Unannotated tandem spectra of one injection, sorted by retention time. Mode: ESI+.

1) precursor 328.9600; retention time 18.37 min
Strong (50-100%): 328.963
Weak (0-15%): 313.938; 312.942

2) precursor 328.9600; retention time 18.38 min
Strong (50-100%): 268.299
Medium (15-50%): 253.104; 102.979
Weak (0-15%): 300.158; 251.090; 117.143; 273.178; 216.183; 82.923; 213.082; 163.085; 271.070; 148.179; 292.255

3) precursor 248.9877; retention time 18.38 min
Strong (50-100%): 132.094
Medium (15-50%): 123.090
Weak (0-15%): 238.996; 132.845; 231.196; 190.931; 207.111; 189.105; 81.108

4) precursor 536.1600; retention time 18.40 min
Strong (50-100%): 281.051
Medium (15-50%): 299.061; 415.036; 149.045; 147.066; 341.017
Weak (0-15%): 326.965; 221.084; 344.976; 223.064; 359.028; 167.055; 503.107; 355.070; 239.095; 225.043

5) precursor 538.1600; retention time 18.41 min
Strong (50-100%): 283.048; 281.051; 417.034; 149.045
Medium (15-50%): 301.059; 299.061; 282.051; 147.066; 343.015; 300.062; 328.963; 151.041; 221.084
Weak (0-15%): 346.974; 416.036; 415.035; 223.066; 361.025; 149.062; 341.017; 150.044; 505.105

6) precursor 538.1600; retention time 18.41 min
Strong (50-100%): 521.028
Medium (15-50%): 505.014
Weak (0-15%): 283.036; 281.027; 282.019; 301.004

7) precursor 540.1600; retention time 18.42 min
Strong (50-100%): 283.048; 419.032; 301.059
Medium (15-50%): 149.045; 285.045; 284.048; 151.041; 281.051; 282.052; 417.035; 147.066; 418.035; 303.056; 302.059; 300.062; 299.062
Weak (0-15%): 343.016; 149.062; 345.012; 328.963; 346.973; 223.080

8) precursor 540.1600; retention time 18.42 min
Strong (50-100%): 523.044
Medium (15-50%): 507.021
Weak (0-15%): 283.100; 285.012; 284.099; 282.076; 280.971; 521.780; 505.884; 301.204

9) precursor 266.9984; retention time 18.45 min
Strong (50-100%): 129.073; 145.106; 199.848
Medium (15-50%): 224.980; 224.277

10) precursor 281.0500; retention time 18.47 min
Strong (50-100%): 263.234; 180.124
Medium (15-50%): 207.054; 151.031; 181.170; 206.024; 221.062; 209.106; 245.159; 264.197
Weak (0-15%): 166.158; 196.964; 234.077; 123.102; 204.098; 246.234; 267.049; 169.182; 164.180; 161.138; 261.099; 239.227

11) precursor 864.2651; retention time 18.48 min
Strong (50-100%): 355.069; 237.079
Medium (15-50%): 341.018; 281.050; 359.027
Weak (0-15%): 285.009; 299.062; 266.999; 429.087; 223.064; 415.030; 149.045; 250.991; 659.977; 221.083; 327.128; 292.259; 813.565; 325.906; 147.066; 463.852; 314.026

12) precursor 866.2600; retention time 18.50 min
Strong (50-100%): 816.906; 354.944; 356.928
Medium (15-50%): 830.868; 355.961; 504.976
Weak (0-15%): 430.989; 504.041; 447.058; 578.986; 371.036; 428.968; 445.044; 280.986; 446.070; 503.022; 429.968; 266.967; 373.011; 372.054; 815.296; 283.033

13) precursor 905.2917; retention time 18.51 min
Strong (50-100%): 816.910; 683.042; 845.067
Medium (15-50%): 846.476; 742.800; 847.617; 887.700; 818.084; 601.293; 806.630; 789.654; 609.173; 867.542; 770.777
Weak (0-15%): 772.561; 638.152; 600.536; 818.700; 889.148; 548.864; 868.971; 874.649

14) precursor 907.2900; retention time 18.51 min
Strong (50-100%): 818.830; 684.897
Medium (15-50%): 889.627; 220.999; 848.513; 611.207; 888.902; 595.003; 846.906; 784.184; 821.418; 769.507; 429.084; 713.553
Weak (0-15%): 683.080; 476.290; 608.919; 729.924; 728.720; 324.885; 708.171; 626.342

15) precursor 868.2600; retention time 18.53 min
Strong (50-100%): 357.068; 239.077; 356.071; 237.079
Medium (15-50%): 358.071; 355.065; 343.014; 397.055; 283.050; 669.641; 377.052; 248.979; 223.175; 324.959; 173.893; 243.929; 238.995; 108.147; 277.953

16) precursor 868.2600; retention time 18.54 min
Strong (50-100%): 357.049; 819.240; 355.073; 356.009; 818.547; 833.181
Medium (15-50%): 358.103; 359.072; 507.154; 447.056; 505.157; 431.089; 373.196; 506.134; 581.079; 449.073; 282.182
Weak (0-15%): 343.079; 433.143; 432.167; 372.167; 504.100

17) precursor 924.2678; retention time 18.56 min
Strong (50-100%): 889.189; 429.119
Medium (15-50%): 355.108; 906.676; 808.916; 839.375; 864.393; 651.008; 341.250; 325.040
Weak (0-15%): 908.233; 445.178; 867.266; 371.125; 877.621; 504.865; 859.295; 774.647; 865.205; 840.047; 866.087; 755.573

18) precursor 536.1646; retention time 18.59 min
Strong (50-100%): 281.051
Medium (15-50%): 299.061; 415.036; 149.045; 147.066; 341.017
Weak (0-15%): 326.965; 221.084; 344.976; 223.064; 359.028; 503.107; 167.055; 239.095; 225.043; 355.070

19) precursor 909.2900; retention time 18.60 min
Strong (50-100%): 819.686; 821.018; 892.268; 792.779; 821.933
Medium (15-50%): 880.624; 747.193; 662.431; 685.621; 772.931; 849.509; 332.831; 613.132; 265.759; 872.754; 280.816; 869.681; 818.401; 649.522
Weak (0-15%): 430.001; 856.984; 848.873

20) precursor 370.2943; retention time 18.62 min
Strong (50-100%): 123.032
Medium (15-50%): 154.129; 199.124
Weak (0-15%): 81.053; 98.097; 217.058; 352.322; 311.310; 339.264; 287.324; 310.387; 218.104; 314.267; 95.096; 313.285; 282.136; 79.092

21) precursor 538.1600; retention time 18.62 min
Strong (50-100%): 283.048; 281.051; 417.034; 149.045; 301.059
Medium (15-50%): 299.061; 282.051; 147.066; 343.015; 300.062; 328.963; 151.041
Weak (0-15%): 221.084; 416.037; 346.974; 415.036; 223.067; 361.026; 149.062; 326.964; 341.018; 150.044

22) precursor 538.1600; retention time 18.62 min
Strong (50-100%): 521.025
Medium (15-50%): 505.000; 282.955
Weak (0-15%): 280.966; 520.273; 281.957; 504.148; 519.068; 301.044; 298.965

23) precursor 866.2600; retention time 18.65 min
Strong (50-100%): 817.009; 355.045
Medium (15-50%): 357.075; 831.154; 356.147; 431.077; 447.119
Weak (0-15%): 505.174; 429.165; 503.086; 371.131; 504.147; 445.163; 430.097; 341.097; 815.525; 446.116; 281.050; 282.130; 577.257; 579.139; 373.157

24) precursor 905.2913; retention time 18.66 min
Strong (50-100%): 816.903
Medium (15-50%): 682.956; 742.916; 817.957; 608.866; 548.925
Weak (0-15%): 474.979; 684.046; 414.978; 207.040; 728.898; 768.755; 460.991; 220.932; 814.770; 851.448; 820.209; 612.772; 869.839; 822.637; 355.086; 888.682

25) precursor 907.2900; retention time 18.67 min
Strong (50-100%): 819.021; 745.052
Medium (15-50%): 819.901; 847.129; 889.530; 786.821; 430.238; 685.056; 746.049; 560.224; 686.169; 611.019; 634.224; 820.515
Weak (0-15%): 765.187; 550.989; 609.965; 848.142; 730.898; 537.038; 230.158; 823.382

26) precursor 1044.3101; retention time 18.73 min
Strong (50-100%): 992.932
Weak (0-15%): 1026.296; 1009.076; 955.877; 999.488; 905.044; 1028.288; 524.937; 938.851; 1029.099; 448.949; 708.200; 866.756; 1014.264

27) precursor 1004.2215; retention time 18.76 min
Strong (50-100%): 969.040; 431.023

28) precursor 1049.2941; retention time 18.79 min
Strong (50-100%): 998.080
Medium (15-50%): 1013.958; 995.911
Weak (0-15%): 910.159; 1033.085; 933.534; 997.179; 826.995; 959.073; 988.802; 991.575; 985.768; 964.447; 909.167; 1006.018; 1030.714; 934.608; 859.518; 990.027; 327.062; 963.048; 915.155

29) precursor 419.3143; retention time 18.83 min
Strong (50-100%): 275.102; 127.013; 148.920
Medium (15-50%): 293.056; 85.037
Weak (0-15%): 166.945; 272.960

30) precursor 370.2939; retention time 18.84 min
Strong (50-100%): 123.025
Medium (15-50%): 154.062; 199.116
Weak (0-15%): 98.081; 339.207; 217.047; 124.087; 282.189; 79.107; 352.360; 312.314; 301.241; 288.125; 233.222

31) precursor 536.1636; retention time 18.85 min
Strong (50-100%): 281.051
Medium (15-50%): 299.061; 149.045; 415.036; 147.066; 326.965; 341.018
Weak (0-15%): 221.084; 344.976; 223.064; 359.028; 167.055; 239.095; 225.043; 355.070; 207.032

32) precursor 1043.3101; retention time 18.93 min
Strong (50-100%): 983.421; 954.772
Medium (15-50%): 901.885; 927.501; 374.917; 1007.271; 958.393; 1024.904; 984.833
Weak (0-15%): 911.706; 959.044; 681.795; 980.417; 978.590; 1004.703; 820.278

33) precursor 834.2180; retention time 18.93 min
Strong (50-100%): 355.069
Medium (15-50%): 281.051; 341.017; 223.064; 299.061; 285.009; 359.028
Weak (0-15%): 266.999; 429.088; 225.043; 149.045; 207.032; 371.101; 297.082; 415.036; 147.066

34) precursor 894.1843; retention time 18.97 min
Strong (50-100%): 668.955; 594.936; 149.045
Medium (15-50%): 534.970; 221.084; 147.066; 460.951; 281.051; 400.984
Weak (0-15%): 299.062; 225.043; 608.989; 239.095; 341.018; 475.003; 355.069; 326.966; 285.011; 167.056; 207.032; 683.006; 415.035

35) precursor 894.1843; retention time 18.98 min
Strong (50-100%): 858.971
Medium (15-50%): 844.939; 876.943
Weak (0-15%): 860.904; 756.932; 771.039; 682.980; 857.605

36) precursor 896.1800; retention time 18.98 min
Strong (50-100%): 670.955; 149.045; 596.936
Medium (15-50%): 536.969; 221.084; 147.066; 669.951; 535.968; 462.948; 281.052; 595.938
Weak (0-15%): 594.939; 668.955; 400.981; 534.967; 460.953; 610.985; 167.056; 150.044; 239.095; 401.985; 685.007

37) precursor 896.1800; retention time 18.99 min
Strong (50-100%): 861.043
Medium (15-50%): 878.994; 847.075
Weak (0-15%): 863.010; 758.999; 846.460; 861.696; 773.047; 859.591; 758.026

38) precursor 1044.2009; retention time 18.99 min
Strong (50-100%): 994.098
Medium (15-50%): 1009.965; 993.381
Weak (0-15%): 906.090; 905.030; 1008.232; 1012.273; 1011.030

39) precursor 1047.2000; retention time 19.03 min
Strong (50-100%): 996.123
Medium (15-50%): 1012.032; 907.992
Weak (0-15%): 994.976; 1011.072; 834.066; 996.983; 962.487; 1029.445; 1013.819

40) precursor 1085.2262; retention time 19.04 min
Strong (50-100%): 1028.359; 1026.057; 752.648; 1050.357
Medium (15-50%): 1001.018; 1048.542; 941.254; 1052.991; 1001.749; 742.362; 1029.805; 1005.529; 916.523
Weak (0-15%): 751.372; 790.600; 922.173; 632.537; 325.106

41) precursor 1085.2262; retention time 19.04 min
Strong (50-100%): 1045.218; 949.399; 981.216; 891.452; 1026.979; 1066.961; 1025.643; 1000.102; 1068.816; 907.053; 969.719; 1020.203; 900.792
Medium (15-50%): 867.629; 328.890; 1023.049; 1028.263; 670.268; 1067.838; 1011.328; 1063.703; 1009.084

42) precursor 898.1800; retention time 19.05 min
Strong (50-100%): 862.954
Medium (15-50%): 881.014; 848.999
Weak (0-15%): 864.995; 760.951; 775.074; 880.096; 848.038; 791.082; 687.046; 863.817

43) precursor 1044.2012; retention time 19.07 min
Strong (50-100%): 993.100
Medium (15-50%): 1009.060; 904.951; 992.451
Weak (0-15%): 1007.774; 831.144; 891.053

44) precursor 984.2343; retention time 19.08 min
Strong (50-100%): 710.963; 341.129
Medium (15-50%): 965.958; 685.418; 351.033; 727.126; 893.802; 671.505; 940.757; 966.560; 503.117; 599.289; 841.470; 856.616; 355.142; 579.166; 692.286; 933.218; 867.551; 899.428; 489.150; 708.668

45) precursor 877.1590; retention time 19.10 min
Strong (50-100%): 771.069; 786.886; 859.083
Medium (15-50%): 845.025; 756.898; 788.821; 682.970
Weak (0-15%): 770.453; 668.887; 858.448; 860.126; 772.034; 460.998; 534.946; 594.892; 861.233; 857.506; 548.965; 789.711; 474.987; 400.953; 819.180

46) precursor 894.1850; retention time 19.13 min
Strong (50-100%): 876.898; 858.997
Medium (15-50%): 787.053; 770.994; 845.127
Weak (0-15%): 861.051; 757.082; 786.162; 875.322; 877.678; 683.116

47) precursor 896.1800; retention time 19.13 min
Strong (50-100%): 879.123; 772.835; 788.943
Medium (15-50%): 861.041; 878.433; 847.086
Weak (0-15%): 788.166; 863.010; 860.382; 846.469; 787.139; 758.938; 684.975; 879.995; 771.059; 789.823; 861.851

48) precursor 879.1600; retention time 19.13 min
Strong (50-100%): 772.981; 861.163; 789.014
Medium (15-50%): 847.043; 788.130; 860.344; 772.092; 758.944; 684.944
Weak (0-15%): 771.015; 671.018; 595.955; 763.529; 757.840; 746.907; 790.960; 791.877; 862.349; 846.027; 787.218; 536.963; 863.095

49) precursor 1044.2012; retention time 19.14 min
Strong (50-100%): 995.055
Medium (15-50%): 1011.031; 906.950; 994.434
Weak (0-15%): 1009.908; 1011.881; 804.936; 993.466; 983.763; 1012.969; 929.514; 684.196; 995.662; 356.017; 831.957; 535.852; 804.168

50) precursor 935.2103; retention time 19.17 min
Strong (50-100%): 874.752; 756.939; 847.129; 849.411
Medium (15-50%): 843.849; 918.976; 877.070; 295.031; 835.879; 850.886; 877.794; 791.991; 889.460; 798.950; 624.931; 887.963; 568.076; 831.125; 607.402; 441.178
Weak (0-15%): 899.592; 844.720

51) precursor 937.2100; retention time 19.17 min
Strong (50-100%): 589.446; 607.481
Medium (15-50%): 645.554; 627.458; 608.442; 590.461; 515.426; 313.322; 277.248; 497.374; 646.550; 535.358; 295.288; 865.669
Weak (0-15%): 919.801; 477.427; 351.261; 883.759; 628.446; 771.720; 498.414; 517.374

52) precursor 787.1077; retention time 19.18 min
Strong (50-100%): 770.957
Medium (15-50%): 683.109
Weak (0-15%): 769.502; 768.484; 609.158; 750.942; 727.544; 752.062; 660.319; 702.380; 208.202; 221.140; 689.655; 549.058; 580.106; 758.334; 649.413; 671.500; 666.604; 440.174; 577.091; 697.221

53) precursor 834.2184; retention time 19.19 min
Strong (50-100%): 355.070
Medium (15-50%): 281.051; 223.064; 341.018; 285.010; 299.062; 266.999; 359.029
Weak (0-15%): 225.043; 207.032; 429.089; 149.045; 371.101; 147.066; 297.083; 415.036

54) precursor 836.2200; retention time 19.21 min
Strong (50-100%): 355.069; 357.067; 356.070
Medium (15-50%): 281.051; 223.063; 299.061; 341.017; 285.010; 266.999; 283.048; 282.052; 343.015
Weak (0-15%): 225.044; 359.028; 207.032; 301.059; 287.006; 224.064; 431.086; 342.017; 286.010; 361.026

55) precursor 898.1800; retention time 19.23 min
Strong (50-100%): 881.105; 790.987; 774.943
Medium (15-50%): 880.301; 789.096; 849.063
Weak (0-15%): 862.785; 773.921; 864.803; 790.351; 773.094; 792.315; 863.409; 882.121; 848.289; 844.378; 671.044

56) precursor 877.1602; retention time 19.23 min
Strong (50-100%): 770.932
Medium (15-50%): 683.182; 859.197; 787.138; 845.270
Weak (0-15%): 789.113; 773.621; 757.055; 459.435; 862.948; 861.200; 817.024; 682.054; 819.858; 858.472; 841.727; 793.073; 378.899; 771.607; 488.988; 805.788; 281.074

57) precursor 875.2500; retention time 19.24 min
Strong (50-100%): 738.986; 858.060; 817.040; 815.682; 790.140; 737.480
Medium (15-50%): 815.066; 839.272; 859.117; 857.003; 732.279; 779.675; 743.387; 399.379; 787.374; 401.127; 496.250; 712.903; 266.872; 818.224
Weak (0-15%): 509.295; 353.150

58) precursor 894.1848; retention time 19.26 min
Strong (50-100%): 876.919
Medium (15-50%): 787.002; 771.058
Weak (0-15%): 845.038; 859.018; 861.035; 875.271; 785.503

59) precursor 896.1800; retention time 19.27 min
Strong (50-100%): 878.958
Medium (15-50%): 789.077; 773.059; 860.970
Weak (0-15%): 788.264; 847.062; 759.012; 772.076; 863.216; 787.039; 416.426

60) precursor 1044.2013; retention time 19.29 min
Strong (50-100%): 1009.090; 992.951
Medium (15-50%): 905.046
Weak (0-15%): 920.915; 1026.679; 1008.033; 937.098; 919.113; 908.661; 979.167; 428.963; 831.040; 984.508; 985.860; 281.035; 609.031; 942.392; 1027.393; 988.864; 958.772; 1025.773; 999.899

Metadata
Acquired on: LTQ Velos ETD
Method: LC-MS/MS lipidomics positive mode
Run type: blank
Dataset: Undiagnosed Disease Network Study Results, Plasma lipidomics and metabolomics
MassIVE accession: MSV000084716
